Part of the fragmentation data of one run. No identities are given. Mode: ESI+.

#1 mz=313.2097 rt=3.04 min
311.254:41 307.168:15 297.134:42 296.184:100 295.085:42 293.115:52 289.877:33 277.122:91 275.160:16 273.100:47 266.128:51 265.182:65 256.877:47 255.156:56 252.123:69 241.085:36 232.130:26 216.873:35 199.117:55 177.012:59 169.198:58 168.034:43 153.093:48 149.062:52 134.881:40 133.088:53 107.055:59 99.987:30

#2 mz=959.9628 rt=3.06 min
959.959:100 915.585:29 819.169:24 817.236:26 770.661:27 764.043:26 695.953:28 683.803:27 673.122:40 631.036:27 533.158:38 527.267:34 487.869:26 435.167:35 434.143:39 417.100:25 391.978:30 381.028:29 337.109:29 335.913:24 322.314:32 322.050:29 302.943:26 301.064:24 207.054:35 206.051:32 203.103:29 175.037:26

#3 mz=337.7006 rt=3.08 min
332.373:22 329.680:50 329.188:66 318.690:27 318.201:22 315.114:32 293.207:23 289.102:21 283.168:22 277.096:23 260.134:21 237.025:23 232.129:23 222.151:20 210.121:26 196.085:20 191.145:23 188.102:100 177.111:23 166.089:57 155.107:19 155.065:20 144.077:23 140.997:23 134.093:24 133.085:51 107.071:19 89.060:40

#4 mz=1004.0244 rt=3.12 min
945.045:16 943.984:100 943.817:17 921.996:19 919.686:16 875.204:23 848.918:16 845.197:19 771.064:22 735.673:16 727.205:22 655.797:19 628.192:27 601.678:19 565.952:19 521.114:15 519.133:18 488.057:25 481.955:18 454.048:18 453.134:20 434.035:21 399.090:19 396.208:18 383.188:23 336.087:18 167.046:21 125.034:25

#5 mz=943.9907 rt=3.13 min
943.989:100 914.358:7 874.922:8 869.509:8 851.909:7 786.057:10 771.086:7 745.909:10 719.410:8 661.169:8 609.976:8 604.213:10 603.188:10 551.191:7 440.140:7 426.120:7 401.743:10 385.125:6 381.183:7 368.998:8 367.229:8 365.213:12 365.125:8 362.150:9 345.145:9 285.118:10 277.043:7 249.959:8

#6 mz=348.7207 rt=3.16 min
340.203:44 334.093:45 331.710:49 325.828:46 311.075:47 310.122:55 290.222:48 281.931:55 243.144:52 239.145:53 221.144:48 220.082:44 199.125:52 181.047:100 179.049:44 177.114:98 166.086:52 164.096:55 162.025:48 155.100:64 145.053:49 139.049:46 133.084:74 113.060:42 111.074:44 102.066:58 87.047:46 80.052:48

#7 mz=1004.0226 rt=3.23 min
955.702:10 944.994:20 943.990:100 928.981:10 854.649:13 846.192:11 839.480:12 820.763:11 813.053:13 806.147:10 786.045:10 769.850:12 734.180:10 718.248:10 718.067:11 681.232:11 604.211:9 554.069:12 503.098:11 476.810:9 446.834:11 443.353:10 425.041:11 417.160:10 338.175:10 333.167:10 315.130:12 191.038:14

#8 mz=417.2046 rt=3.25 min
415.267:67 415.190:31 399.221:26 376.976:29 376.054:25 358.975:31 353.105:27 333.131:29 304.110:36 304.072:29 303.104:100 265.104:29 255.169:30 247.042:26 239.166:30 233.079:30 227.060:35 219.104:30 218.087:28 200.090:70 195.137:27 179.116:25 174.062:37 167.076:32 159.010:34 131.025:41 129.098:28 118.087:31

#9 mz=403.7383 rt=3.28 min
396.227:33 395.224:79 393.755:31 389.204:32 384.736:100 373.238:32 351.698:40 344.079:37 305.155:35 284.169:37 276.828:33 261.115:32 254.144:35 233.103:33 231.122:36 199.125:34 197.122:37 166.107:40 166.089:49 159.136:32 155.099:43 133.106:32 133.086:99 130.080:44 115.932:31 111.078:38 95.046:38 89.060:79

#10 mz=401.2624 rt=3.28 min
399.098:52 395.227:57 394.236:51 392.754:100 385.230:71 384.740:67 384.233:61 371.266:69 339.042:52 269.071:65 254.144:60 241.104:58 239.096:68 232.133:80 222.145:66 221.142:67 219.124:85 216.929:66 210.114:67 177.113:75 145.101:65 134.085:52 133.118:75 133.085:63 90.975:51 89.059:60 87.042:55 80.945:51

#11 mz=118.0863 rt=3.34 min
118.086:100 118.061:20 118.046:23 117.968:14

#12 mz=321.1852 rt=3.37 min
321.189:22 319.160:11 307.182:7 306.166:6 305.266:6 305.158:16 304.161:58 302.220:8 296.230:11 273.859:6 261.116:5 234.943:7 225.001:7 218.160:9 214.986:9 208.969:5 201.128:17 199.165:7 169.025:13 165.119:7 164.020:24 163.024:18 162.022:100 144.012:10 137.027:10 118.018:11 116.016:31 86.990:9

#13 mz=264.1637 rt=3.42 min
249.014:48 247.189:47 247.157:62 247.133:99 242.090:78 240.913:81 239.976:51 217.002:56 211.127:52 205.088:40 202.169:42 174.204:38 173.010:84 143.146:60 131.999:65 125.131:100 122.025:75

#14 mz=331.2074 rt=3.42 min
331.212:100 329.221:43 329.195:40 314.324:30 312.213:31 281.141:42 272.145:30 271.157:60 270.995:39 252.884:28 248.099:31 233.127:29 217.090:43 190.950:32 176.967:40 169.120:76 168.039:32 159.091:30 151.090:32 149.059:36 142.128:28 141.125:36 137.062:40 125.094:38 118.091:35 107.047:45 95.087:41 85.096:26

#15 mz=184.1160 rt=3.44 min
184.113:100 180.008:36 179.110:80 177.976:33 166.042:41 163.114:94 162.102:65 161.104:67 160.972:30 159.969:48 155.139:39 143.996:27 141.960:88 132.985:16 125.038:29 115.056:36 97.974:56 87.027:42 83.086:45 81.069:51

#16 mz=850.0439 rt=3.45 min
809.023:20 808.002:100 746.126:20 720.162:19 665.146:15 654.809:20 593.068:19 578.209:17 569.295:16 537.053:17 523.954:22 447.271:16 413.935:21 401.042:19 383.262:18 380.944:16 375.218:15 320.913:18 319.932:17 267.924:17 258.916:15 257.004:16 255.143:18 254.972:17 236.952:15 228.918:21 208.131:17 164.081:25

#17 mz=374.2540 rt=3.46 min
374.254:100 360.177:20 337.156:21 335.100:24 331.406:22 309.154:17 306.075:22 297.165:27 272.925:25 232.117:17 216.958:20 213.149:27 211.170:25 204.078:25 200.021:23 198.993:22 195.131:23 177.123:24 172.143:18 171.145:31 167.150:30 153.130:22 149.134:23 147.078:27 135.115:17 123.116:20 98.922:20 85.027:25

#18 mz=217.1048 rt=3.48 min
217.103:100 199.131:12 194.942:33 191.018:29 190.124:19 174.212:26 173.080:23 160.052:22 151.973:22 141.094:27 108.972:23

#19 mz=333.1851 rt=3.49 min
331.202:40 331.144:57 316.162:43 287.122:41 273.185:47 258.971:38 257.077:23 239.099:37 225.046:58 214.913:37 213.186:41 211.167:46 207.108:41 202.101:30 199.103:44 196.179:53 191.134:30 190.074:44 181.101:58 177.168:26 162.026:63 149.063:100 142.946:53 133.100:49 122.033:17 116.015:43 99.077:48

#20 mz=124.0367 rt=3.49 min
124.039:69 93.066:79 91.028:100 81.957:8

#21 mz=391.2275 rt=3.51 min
391.228:68 389.255:39 389.200:41 375.147:54 356.047:48 351.001:60 348.206:38 335.064:54 334.076:48 333.063:99 286.923:39 279.058:36 244.104:56 231.083:59 217.137:37 215.190:63 215.126:47 214.145:38 213.180:53 213.093:53 193.159:62 181.157:100 179.047:39 173.154:39 168.163:47 167.025:50 149.023:56 135.121:39

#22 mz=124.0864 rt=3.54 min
124.088:100 114.873:48 91.045:55 82.025:47

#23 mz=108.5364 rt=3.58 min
98.512:100 97.031:42 81.074:57

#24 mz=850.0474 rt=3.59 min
850.048:37 809.006:26 807.994:100 804.888:37 774.778:29 710.899:28 709.988:33 706.914:26 699.234:35 695.968:26 676.002:30 643.293:34 591.027:40 493.063:28 463.239:32 457.116:29 442.947:35 425.181:29 412.137:26 385.999:29 383.114:44 279.051:34 267.999:40 256.911:38 255.121:40 238.954:28 209.084:26 169.079:33

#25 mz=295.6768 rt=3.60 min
279.158:42 278.205:59 248.208:56 247.004:39 244.163:37 239.231:55 238.150:54 235.092:51 235.049:37 227.132:48 219.071:47 207.161:48 197.016:27 177.020:44 175.110:64 169.071:14 167.043:59 163.032:71 162.020:100 109.099:14 104.906:63 99.079:50

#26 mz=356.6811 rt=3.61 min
356.677:34 354.230:34 346.672:27 334.991:23 315.957:45 312.170:24 299.123:39 275.147:35 261.224:33 256.138:30 218.122:32 217.157:25 206.034:36 201.077:27 189.032:22 184.073:100 183.096:32 179.046:27 173.078:25 171.065:28 166.060:36 162.053:27 146.070:22 144.020:32 141.061:33 137.057:28 125.085:30 124.996:26

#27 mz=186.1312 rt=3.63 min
186.131:100 182.127:35 181.127:18 181.018:36 174.987:32 171.062:26 170.088:31 164.145:34 164.112:30 163.115:58 163.092:27 162.818:28 162.011:32 159.088:30 145.132:14 143.995:37 133.061:43 127.091:39 102.043:33 87.027:24 84.961:39 77.088:39

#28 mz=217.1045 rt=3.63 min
217.104:100 186.928:23 173.088:40 159.040:36 151.976:25 147.988:29 137.134:40

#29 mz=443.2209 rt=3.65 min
443.222:100 441.263:24 441.204:21 425.230:30 367.107:23 330.118:59 329.116:62 329.062:24 325.975:30 295.167:21 291.198:25 291.059:21 274.896:21 235.080:36 228.089:28 226.087:25 210.140:26 210.077:20 200.069:22 188.044:29 185.049:27 179.100:24 165.060:25 144.009:28 140.071:22 103.077:27 102.065:22 93.001:30

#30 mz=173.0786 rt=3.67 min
173.078:100 139.115:24 137.101:21 131.971:22 131.930:22 127.076:18 125.989:19 119.085:15 113.092:22

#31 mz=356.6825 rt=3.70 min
356.682:100 355.181:24 312.163:24 305.168:27 300.137:31 268.188:23 267.151:54 266.099:25 261.925:24 259.153:28 236.068:29 219.192:23 209.087:24 204.152:27 192.138:30 189.034:23 184.075:71 179.052:24 167.066:27 162.063:26 162.025:26 144.012:27 135.061:25 124.998:28 114.096:30 107.082:24 104.108:93 91.052:23

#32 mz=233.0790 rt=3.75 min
233.081:100 208.940:26 202.115:19 193.060:5 192.199:9 192.058:15 175.076:29 126.054:21 125.034:26 102.019:22 93.045:26

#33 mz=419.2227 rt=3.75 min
401.162:28 396.984:25 384.154:27 383.147:52 379.164:26 371.151:27 341.260:30 336.109:25 335.006:27 332.123:32 301.077:32 272.000:39 266.115:29 263.101:29 247.088:39 245.087:29 241.184:27 231.107:25 223.166:43 217.087:75 205.084:100 190.066:36 179.048:34 167.070:35 162.020:24 160.037:25 159.078:26 155.067:27

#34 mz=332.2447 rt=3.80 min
332.249:100 317.943:7 317.245:14 297.079:4 292.037:14 274.119:17 273.172:13 260.028:23 258.961:15 236.108:4 221.151:20 220.108:24 215.144:10 181.066:23 175.142:16 166.096:23 158.019:18 150.056:16 149.061:21 147.076:21 146.106:17 145.072:27 144.106:23 144.051:39 105.032:25 93.066:21

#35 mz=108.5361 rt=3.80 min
100.174:21 98.512:100 97.032:61 96.658:21

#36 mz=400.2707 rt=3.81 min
400.270:100 389.659:20 375.180:22 367.888:16 362.963:14 361.027:11 355.121:12 344.219:14 333.255:17 326.941:11 315.032:14 282.967:16 277.168:15 277.089:15 263.930:13 245.984:18 245.143:14 209.081:22 179.149:18 169.162:17 167.035:16 161.133:19 145.091:10 144.102:13 107.088:10 105.069:17 99.082:22 85.027:17

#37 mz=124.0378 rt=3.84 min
124.039:100 106.076:33 83.060:54 76.952:49

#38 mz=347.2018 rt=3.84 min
347.202:85 345.197:65 345.171:57 336.077:64 331.131:65 330.170:53 315.209:100 313.091:64 311.209:53 305.168:93 301.177:52 293.162:55 275.147:59 259.169:51 241.166:79 203.111:75 177.089:73 162.042:80 162.022:57 155.104:55 153.125:64 132.099:85 125.123:83 114.062:77 113.094:80 95.085:81 81.957:91 81.069:87

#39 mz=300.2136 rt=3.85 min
293.166:81 284.175:61 283.221:30 281.197:81 281.154:65 280.072:100 267.121:78 260.188:43 257.249:53 255.934:50 241.169:70 241.140:78 241.104:73 238.991:55 197.060:80 171.039:46 166.166:61 161.062:59 158.124:97 137.057:26 109.107:43 89.062:95 85.025:59

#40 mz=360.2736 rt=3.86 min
360.274:100 345.164:37 333.127:33 330.701:31 325.193:31 325.125:47 322.200:31 318.940:35 300.160:31 299.004:31 258.117:32 211.141:39 206.020:31 205.159:41 184.077:30 183.112:36 181.162:36 180.053:39 179.049:55 167.146:38 163.145:45 163.072:36 162.030:40 161.062:39 157.086:33 132.104:47 86.095:37 85.027:42

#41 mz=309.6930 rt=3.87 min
309.692:55 293.213:52 286.973:60 283.184:48 267.098:42 252.135:60 244.158:45 243.210:55 233.191:48 229.072:48 229.039:43 223.109:64 218.868:56 211.191:69 207.180:45 177.089:63 165.163:45 163.026:57 162.023:52 143.997:57 109.099:56 99.077:50 99.051:57 97.997:62 86.034:62 85.030:100 81.065:60 76.039:51

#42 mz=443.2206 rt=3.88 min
443.222:100 441.254:61 426.198:44 425.308:30 411.112:34 408.216:30 389.202:32 386.120:33 385.733:34 383.021:29 331.129:29 324.086:29 294.106:34 281.227:32 265.177:43 247.167:34 242.086:33 236.022:29 232.166:35 226.952:29 196.132:45 189.100:35 179.047:38 149.095:30 136.060:32 132.099:34 105.071:28 93.066:34

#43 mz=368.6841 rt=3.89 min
368.680:62 367.150:37 353.194:49 349.162:36 333.178:43 323.915:47 312.118:37 308.207:48 308.067:36 307.210:37 280.171:43 280.058:48 277.145:44 273.185:40 269.194:41 258.111:55 255.079:50 201.133:37 184.073:100 181.044:45 175.795:41 173.897:53 173.091:46 148.092:54 125.000:46 105.104:46 86.095:59 80.945:46

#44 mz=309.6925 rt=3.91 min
301.132:66 294.198:61 293.213:49 283.204:66 283.181:49 275.203:49 259.188:69 222.180:82 221.168:58 220.167:59 219.062:53 210.137:73 209.156:100 207.105:61 203.114:57 196.140:48 191.029:47 187.077:48 184.069:62 183.212:70 169.115:73 169.058:62 162.022:98 155.104:82 153.051:50 144.013:67 127.114:52 112.042:52

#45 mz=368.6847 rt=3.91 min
368.687:54 303.105:42 297.113:41 285.181:41 283.050:42 275.199:48 258.113:43 213.133:72 211.043:43 203.100:42 203.046:50 201.040:70 184.075:100 181.119:41 179.968:43 179.045:58 177.128:47 177.031:48 148.078:61 147.076:56 137.132:41 132.090:50 125.000:98 123.043:43 119.054:42 109.068:41 104.132:53 104.105:48

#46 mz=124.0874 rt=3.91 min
124.085:100 119.017:29

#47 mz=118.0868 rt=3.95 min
118.087:100 106.021:14

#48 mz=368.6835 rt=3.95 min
368.681:100 347.217:22 326.219:22 320.233:21 317.192:21 313.060:23 312.131:21 274.089:19 271.201:20 255.216:25 238.147:20 228.026:21 224.081:21 185.077:25 184.074:38 179.045:25 168.038:22 167.069:19 166.058:19 162.028:30 161.095:22 157.021:30 156.892:23 155.010:21 130.049:19 119.082:19 104.105:65 91.056:28

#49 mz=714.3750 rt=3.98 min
714.371:100 712.347:5 711.387:7 708.850:5 697.364:6 694.779:8 656.291:7 655.222:7 614.290:6 571.014:7 543.202:5 532.299:6 532.071:6 503.246:6 478.139:6 443.303:5 390.920:7 354.248:6 353.261:7 351.184:6 324.982:6 297.052:7 287.165:6 262.901:6 258.108:7 184.073:50 161.062:6 104.107:18

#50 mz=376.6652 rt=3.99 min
376.666:100 375.126:64 367.652:78 361.238:49 357.222:64 353.206:46 338.139:38 336.204:62 335.144:51 333.981:42 324.942:51 290.158:50 290.043:54 279.158:73 260.130:74 259.108:96 257.119:69 254.210:69 240.105:43 212.200:77 210.132:51 184.079:65 163.143:36 161.985:38 157.089:39 143.087:91 133.095:61 104.111:86

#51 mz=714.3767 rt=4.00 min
714.373:100 712.360:12 696.367:11 670.993:11 659.335:10 585.031:10 540.962:10 499.045:10 483.523:10 471.154:10 456.275:9 442.098:13 427.907:12 414.141:10 400.151:12 372.888:9 353.267:11 269.152:9 235.089:13 212.044:9 185.077:10 184.074:96 179.043:13 178.053:10 148.911:9 123.114:11 119.035:10 104.105:10

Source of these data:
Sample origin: Homo sapiens
Instrument: maXis
Material: skin swab, Armpit
Time: week 6
Treatment: common beauty products applied
Clinical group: healthy
Method: C18 positive ESI, maXis Q-TOF
Data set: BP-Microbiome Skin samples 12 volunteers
